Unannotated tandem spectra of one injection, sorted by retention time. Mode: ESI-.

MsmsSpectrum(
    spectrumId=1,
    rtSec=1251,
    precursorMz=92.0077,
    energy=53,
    peaks={55.0932: 78, 59.9072: 98, 62.6111: 100, 83.1293: 93, 84.5930: 84}
)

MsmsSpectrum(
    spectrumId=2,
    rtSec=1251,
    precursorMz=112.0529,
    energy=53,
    peaks={51.1930: 18, 63.5082: 25, 65.6602: 21, 80.7815: 20, 90.9664: 23, 94.2268: 22, 112.0529: 100}
)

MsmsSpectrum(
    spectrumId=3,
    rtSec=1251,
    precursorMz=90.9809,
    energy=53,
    peaks={62.9405: 86, 63.1713: 74, 82.0468: 100, 88.9287: 85}
)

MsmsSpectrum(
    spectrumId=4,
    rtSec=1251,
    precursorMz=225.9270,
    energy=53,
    peaks={54.9089: 4, 61.9883: 100, 112.8554: 6, 218.7569: 5}
)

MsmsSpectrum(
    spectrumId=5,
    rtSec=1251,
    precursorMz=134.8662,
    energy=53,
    peaks={65.0145: 31, 89.0252: 26, 92.0262: 65, 134.8669: 100}
)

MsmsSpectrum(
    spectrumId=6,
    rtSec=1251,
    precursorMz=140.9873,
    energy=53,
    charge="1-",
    peaks={56.0329: 54, 60.0560: 59, 91.9924: 100, 101.8695: 65, 136.1229: 88}
)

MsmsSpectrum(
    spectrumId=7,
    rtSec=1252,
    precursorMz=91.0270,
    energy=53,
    peaks={55.1635: 61, 59.9852: 79, 67.2879: 100, 71.1889: 78, 74.9092: 70}
)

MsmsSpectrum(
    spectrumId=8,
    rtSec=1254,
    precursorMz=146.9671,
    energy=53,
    peaks={61.9883: 100}
)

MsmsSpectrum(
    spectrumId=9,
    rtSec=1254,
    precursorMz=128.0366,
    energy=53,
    peaks={57.8168: 7, 59.9022: 5, 63.7677: 6, 91.9936: 9, 128.0368: 100}
)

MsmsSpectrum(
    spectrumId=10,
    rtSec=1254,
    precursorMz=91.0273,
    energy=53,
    peaks={65.3399: 98, 68.1834: 100, 69.3488: 90}
)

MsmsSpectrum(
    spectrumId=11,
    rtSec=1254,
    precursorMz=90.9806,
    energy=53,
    peaks={50.9088: 91, 52.0114: 79, 52.0716: 85, 54.0292: 86, 57.0588: 77, 58.0119: 87, 58.9068: 78, 60.9584: 84, 79.8814: 86, 83.8719: 100, 87.9394: 93}
)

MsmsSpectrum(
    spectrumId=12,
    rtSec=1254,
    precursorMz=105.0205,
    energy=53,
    peaks={52.8341: 12, 59.0138: 100, 63.4580: 12, 69.6764: 13, 82.9669: 15, 91.9905: 25}
)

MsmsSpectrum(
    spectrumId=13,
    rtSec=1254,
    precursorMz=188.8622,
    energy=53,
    peaks={61.9882: 100, 65.7849: 19, 69.0633: 16, 131.6600: 18}
)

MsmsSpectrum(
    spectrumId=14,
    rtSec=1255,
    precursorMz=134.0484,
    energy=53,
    peaks={59.8560: 17, 83.0812: 19, 122.8973: 18, 132.2257: 22, 134.0484: 100}
)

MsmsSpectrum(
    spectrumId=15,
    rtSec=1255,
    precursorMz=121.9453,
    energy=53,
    peaks={51.0360: 12, 61.9885: 100, 91.9914: 25, 94.0309: 17, 102.9229: 19}
)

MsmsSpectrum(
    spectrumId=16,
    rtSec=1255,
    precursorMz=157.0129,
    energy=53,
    peaks={53.1609: 46, 65.4797: 54, 76.1620: 50, 85.0687: 46, 89.0250: 100, 94.0312: 55, 94.4722: 56}
)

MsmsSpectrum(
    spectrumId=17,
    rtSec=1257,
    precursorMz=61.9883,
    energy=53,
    peaks={61.9884: 100}
)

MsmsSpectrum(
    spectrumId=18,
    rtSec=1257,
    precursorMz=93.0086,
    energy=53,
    peaks={62.1545: 75, 64.4645: 92, 65.0143: 100, 72.4942: 82, 75.0281: 82}
)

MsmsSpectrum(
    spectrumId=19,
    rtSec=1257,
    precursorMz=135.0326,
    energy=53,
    peaks={65.0146: 40, 66.0100: 28, 84.1092: 16, 89.0252: 58, 91.9925: 20, 92.0263: 100, 135.0332: 82}
)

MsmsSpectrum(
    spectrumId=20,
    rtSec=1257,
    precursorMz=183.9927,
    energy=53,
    peaks={51.9426: 9, 57.9757: 13, 68.9924: 13, 68.9958: 100, 69.9992: 45, 91.9888: 11, 112.9875: 9, 113.9902: 17}
)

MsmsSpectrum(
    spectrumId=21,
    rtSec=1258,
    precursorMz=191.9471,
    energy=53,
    peaks={61.9883: 100, 91.9887: 4, 91.9937: 4, 107.8722: 3, 145.8637: 22, 163.8744: 14}
)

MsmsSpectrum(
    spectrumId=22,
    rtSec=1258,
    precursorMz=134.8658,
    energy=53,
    peaks={65.0145: 29, 66.0097: 14, 89.0251: 36, 92.0262: 70, 134.8667: 100}
)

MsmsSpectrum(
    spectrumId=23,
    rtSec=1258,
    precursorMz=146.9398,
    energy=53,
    peaks={61.9883: 100}
)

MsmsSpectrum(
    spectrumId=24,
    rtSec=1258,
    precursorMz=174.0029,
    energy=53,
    peaks={53.9028: 11, 55.0562: 12, 60.0809: 14, 61.9883: 100, 91.9902: 29, 128.0375: 21}
)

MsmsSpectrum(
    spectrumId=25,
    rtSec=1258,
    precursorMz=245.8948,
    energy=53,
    peaks={58.0280: 2, 61.9883: 100, 91.9899: 6, 98.9846: 2}
)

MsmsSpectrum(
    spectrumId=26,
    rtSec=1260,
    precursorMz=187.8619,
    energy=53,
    peaks={61.9883: 100, 141.8695: 62, 159.8800: 42, 187.8623: 7}
)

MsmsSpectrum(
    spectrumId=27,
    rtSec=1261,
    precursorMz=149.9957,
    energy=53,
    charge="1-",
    peaks={54.7914: 75, 55.3418: 66, 91.9892: 100}
)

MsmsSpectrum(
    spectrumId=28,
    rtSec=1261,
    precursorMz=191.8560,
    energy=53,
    peaks={61.9883: 100, 74.0595: 3, 145.8633: 23, 163.8745: 15}
)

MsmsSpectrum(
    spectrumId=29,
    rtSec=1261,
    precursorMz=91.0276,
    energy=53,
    peaks={53.1658: 85, 55.9951: 73, 71.2209: 100, 71.5014: 73, 73.3281: 77, 87.5833: 81}
)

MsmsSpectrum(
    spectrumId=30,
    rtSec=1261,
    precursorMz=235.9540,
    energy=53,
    peaks={61.9884: 100, 91.9932: 11, 110.9813: 9, 125.0827: 8, 129.0386: 9}
)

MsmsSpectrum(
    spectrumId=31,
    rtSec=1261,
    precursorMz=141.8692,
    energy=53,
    peaks={79.9572: 51, 91.9914: 100, 126.8399: 56}
)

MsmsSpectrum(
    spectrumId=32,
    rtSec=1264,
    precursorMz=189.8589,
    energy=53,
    peaks={61.9884: 100, 143.8664: 64, 161.8770: 38, 189.8592: 7}
)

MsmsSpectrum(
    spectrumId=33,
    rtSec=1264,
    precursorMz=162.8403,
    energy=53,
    peaks={50.5822: 3, 53.3412: 3, 56.1681: 4, 61.9884: 13, 63.5646: 4, 80.6973: 4, 87.2545: 4, 90.3229: 4, 101.6815: 4, 162.8406: 100}
)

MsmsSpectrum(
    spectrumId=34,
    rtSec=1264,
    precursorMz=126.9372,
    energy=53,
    peaks={51.8283: 17, 61.6386: 16, 70.5587: 17, 82.0821: 20, 82.9465: 100, 87.3293: 18, 91.1953: 17}
)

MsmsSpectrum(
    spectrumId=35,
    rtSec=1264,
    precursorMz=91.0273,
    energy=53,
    peaks={51.5561: 94, 53.9040: 94, 54.5383: 95, 57.4863: 99, 73.1249: 100}
)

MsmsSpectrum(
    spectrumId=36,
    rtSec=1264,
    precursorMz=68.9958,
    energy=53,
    peaks={52.6396: 96, 54.8041: 85, 59.3404: 94, 61.6045: 90, 65.4373: 100}
)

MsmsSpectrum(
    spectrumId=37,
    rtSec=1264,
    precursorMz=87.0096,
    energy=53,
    peaks={65.6365: 100, 81.0280: 98, 83.4473: 100}
)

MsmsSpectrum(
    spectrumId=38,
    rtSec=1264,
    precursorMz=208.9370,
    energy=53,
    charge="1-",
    peaks={61.9884: 100, 91.9904: 20, 103.9321: 14, 130.1252: 14, 180.9422: 12}
)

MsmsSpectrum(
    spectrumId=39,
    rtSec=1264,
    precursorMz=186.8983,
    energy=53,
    peaks={51.7979: 10, 54.4430: 10, 61.9883: 100, 63.4076: 12, 76.8067: 10, 82.4520: 11, 91.1857: 12, 92.3238: 10, 108.7600: 13, 113.0275: 14, 116.5631: 11, 122.8958: 54, 147.7642: 12}
)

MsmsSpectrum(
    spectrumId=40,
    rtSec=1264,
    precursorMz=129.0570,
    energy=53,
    peaks={50.2329: 20, 69.6082: 22, 83.6996: 22, 84.9440: 100, 91.9926: 40, 108.8273: 22}
)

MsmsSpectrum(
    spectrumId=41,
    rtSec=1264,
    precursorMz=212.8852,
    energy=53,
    peaks={61.9884: 84, 91.9921: 41, 120.9003: 100, 160.0420: 22, 163.8062: 25, 184.9027: 25}
)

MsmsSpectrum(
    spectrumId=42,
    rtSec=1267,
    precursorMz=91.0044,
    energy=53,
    peaks={60.9615: 100, 62.3035: 88}
)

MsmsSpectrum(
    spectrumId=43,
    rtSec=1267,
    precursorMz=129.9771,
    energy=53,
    peaks={55.1741: 2, 61.2693: 3, 61.9883: 100, 88.6504: 2, 95.4873: 2}
)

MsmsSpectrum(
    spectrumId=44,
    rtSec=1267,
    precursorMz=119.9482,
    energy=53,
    peaks={58.2823: 5, 58.8057: 4, 61.9883: 100, 91.9882: 6, 91.9930: 8, 99.8081: 4}
)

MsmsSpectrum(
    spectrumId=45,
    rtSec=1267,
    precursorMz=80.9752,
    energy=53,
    peaks={52.5777: 82, 54.1141: 90, 54.9206: 93, 57.5250: 96, 62.4493: 100, 66.4784: 93, 68.9480: 81, 69.3232: 96, 71.6567: 86, 78.0365: 88}
)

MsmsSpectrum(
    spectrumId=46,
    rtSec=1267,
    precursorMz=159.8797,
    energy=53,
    peaks={61.9884: 62, 74.9609: 21, 91.9934: 27, 123.9206: 22, 141.8694: 100, 159.8803: 76}
)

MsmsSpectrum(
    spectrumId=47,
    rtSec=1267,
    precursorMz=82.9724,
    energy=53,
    peaks={53.5166: 97, 54.6386: 86, 57.4828: 100, 58.1355: 85, 72.5370: 89, 80.2170: 95}
)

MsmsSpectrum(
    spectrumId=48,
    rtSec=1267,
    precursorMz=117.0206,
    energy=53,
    peaks={54.0692: 27, 73.0299: 100, 94.0822: 32, 99.9270: 52}
)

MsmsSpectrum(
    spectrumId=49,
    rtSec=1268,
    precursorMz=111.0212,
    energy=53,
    peaks={58.9205: 79, 62.4414: 73, 67.7548: 77, 72.3289: 100, 84.3880: 90}
)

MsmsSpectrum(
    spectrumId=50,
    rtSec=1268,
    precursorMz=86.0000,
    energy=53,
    peaks={52.9545: 44, 54.1500: 39, 68.4485: 49, 78.4823: 48, 86.0001: 100}
)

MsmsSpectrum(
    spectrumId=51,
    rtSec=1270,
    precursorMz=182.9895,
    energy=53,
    peaks={68.9959: 100, 112.9871: 25}
)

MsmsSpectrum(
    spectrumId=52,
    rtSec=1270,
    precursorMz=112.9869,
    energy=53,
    peaks={68.9958: 100, 112.9870: 3}
)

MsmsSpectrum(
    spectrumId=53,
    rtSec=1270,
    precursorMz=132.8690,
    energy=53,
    peaks={68.9959: 45, 132.8693: 100}
)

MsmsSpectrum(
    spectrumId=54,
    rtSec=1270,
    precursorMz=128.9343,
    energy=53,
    peaks={53.5466: 27, 56.1023: 24, 74.6682: 31, 81.7770: 31, 82.8704: 32, 84.9442: 100, 112.5088: 39, 114.6522: 36, 120.4877: 35}
)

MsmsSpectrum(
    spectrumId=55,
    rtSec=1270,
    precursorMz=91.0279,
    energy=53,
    peaks={61.4315: 73, 64.0565: 89, 70.0775: 100, 74.5769: 78, 76.5325: 91, 76.5836: 98}
)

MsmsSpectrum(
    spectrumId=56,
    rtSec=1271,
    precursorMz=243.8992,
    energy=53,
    peaks={50.7988: 6, 61.9884: 100, 73.3448: 7, 83.1431: 7, 86.7069: 9, 90.0426: 7, 110.1963: 7}
)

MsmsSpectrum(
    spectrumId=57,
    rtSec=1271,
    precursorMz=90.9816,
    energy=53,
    peaks={83.8282: 100}
)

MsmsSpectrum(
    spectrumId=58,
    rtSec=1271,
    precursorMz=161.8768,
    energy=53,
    peaks={57.9513: 18, 67.0610: 24, 69.0606: 22, 91.9932: 48, 143.8668: 100, 161.8772: 71}
)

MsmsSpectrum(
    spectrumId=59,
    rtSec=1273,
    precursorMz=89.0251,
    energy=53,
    peaks={64.9375: 2, 71.0140: 2, 75.0920: 2, 89.0251: 100}
)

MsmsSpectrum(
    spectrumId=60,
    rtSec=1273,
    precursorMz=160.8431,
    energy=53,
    peaks={57.9342: 4, 91.9891: 5, 116.0146: 4, 160.8433: 100}
)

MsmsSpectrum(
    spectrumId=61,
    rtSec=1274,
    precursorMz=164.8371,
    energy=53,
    peaks={65.7164: 13, 68.7697: 13, 75.7970: 14, 91.9905: 15, 164.8371: 100}
)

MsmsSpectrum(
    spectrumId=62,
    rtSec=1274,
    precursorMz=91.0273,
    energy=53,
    peaks={57.8941: 100, 66.6236: 95, 68.9664: 96}
)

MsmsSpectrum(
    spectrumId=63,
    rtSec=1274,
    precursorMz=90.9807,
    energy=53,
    peaks={53.7122: 84, 56.8760: 73, 76.6052: 100, 85.5195: 90}
)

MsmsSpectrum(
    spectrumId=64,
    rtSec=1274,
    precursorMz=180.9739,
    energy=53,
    peaks={51.8577: 63, 53.2447: 65, 55.5857: 66, 60.4669: 71, 68.3499: 66, 78.3357: 63, 89.4307: 74, 89.8780: 77, 92.9210: 100, 98.1854: 73, 98.7169: 75, 126.1106: 80, 137.7410: 82, 158.3103: 75}
)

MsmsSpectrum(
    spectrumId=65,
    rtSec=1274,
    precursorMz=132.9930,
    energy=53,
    peaks={54.3845: 27, 55.8044: 22, 57.2558: 22, 68.9958: 100, 74.5053: 25, 76.6155: 25, 91.9924: 29, 93.2010: 26, 114.5269: 25}
)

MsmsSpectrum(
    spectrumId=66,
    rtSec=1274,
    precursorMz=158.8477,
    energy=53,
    peaks={62.0106: 43, 88.0366: 49, 91.9905: 100, 158.8484: 64}
)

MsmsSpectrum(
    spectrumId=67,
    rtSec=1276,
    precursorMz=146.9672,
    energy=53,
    peaks={61.9883: 100}
)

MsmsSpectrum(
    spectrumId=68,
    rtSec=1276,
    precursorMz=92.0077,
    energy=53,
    peaks={54.4340: 81, 88.3401: 100}
)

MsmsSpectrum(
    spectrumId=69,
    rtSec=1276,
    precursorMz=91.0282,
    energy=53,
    peaks={55.1550: 100, 62.2870: 86, 83.9690: 96}
)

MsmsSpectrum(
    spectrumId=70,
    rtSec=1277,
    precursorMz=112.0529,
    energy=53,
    peaks={57.5694: 14, 58.6422: 16, 91.6153: 16, 91.9934: 21, 112.0534: 100}
)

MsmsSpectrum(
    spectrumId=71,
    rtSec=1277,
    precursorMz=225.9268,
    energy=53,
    peaks={61.9883: 100, 91.9904: 12, 123.9377: 7, 146.9630: 8}
)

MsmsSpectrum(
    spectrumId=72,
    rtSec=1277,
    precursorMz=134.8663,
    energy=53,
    peaks={65.0146: 47, 66.0099: 18, 75.0897: 10, 84.9029: 10, 89.0253: 30, 91.9925: 18, 92.0261: 100, 98.0828: 10, 134.8668: 100}
)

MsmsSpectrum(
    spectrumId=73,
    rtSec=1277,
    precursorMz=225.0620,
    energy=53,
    peaks={54.4902: 26, 61.9883: 77, 83.7387: 35, 86.6976: 36, 87.9261: 47, 89.4483: 38, 104.9294: 100, 141.5227: 37}
)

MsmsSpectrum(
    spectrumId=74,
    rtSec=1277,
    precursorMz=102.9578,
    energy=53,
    peaks={52.1525: 84, 53.3258: 82, 57.2471: 87, 57.5611: 97, 60.4370: 89, 76.8468: 100}
)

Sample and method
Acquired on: Thermo Q Exactive Orbitrap
Run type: blank
Study: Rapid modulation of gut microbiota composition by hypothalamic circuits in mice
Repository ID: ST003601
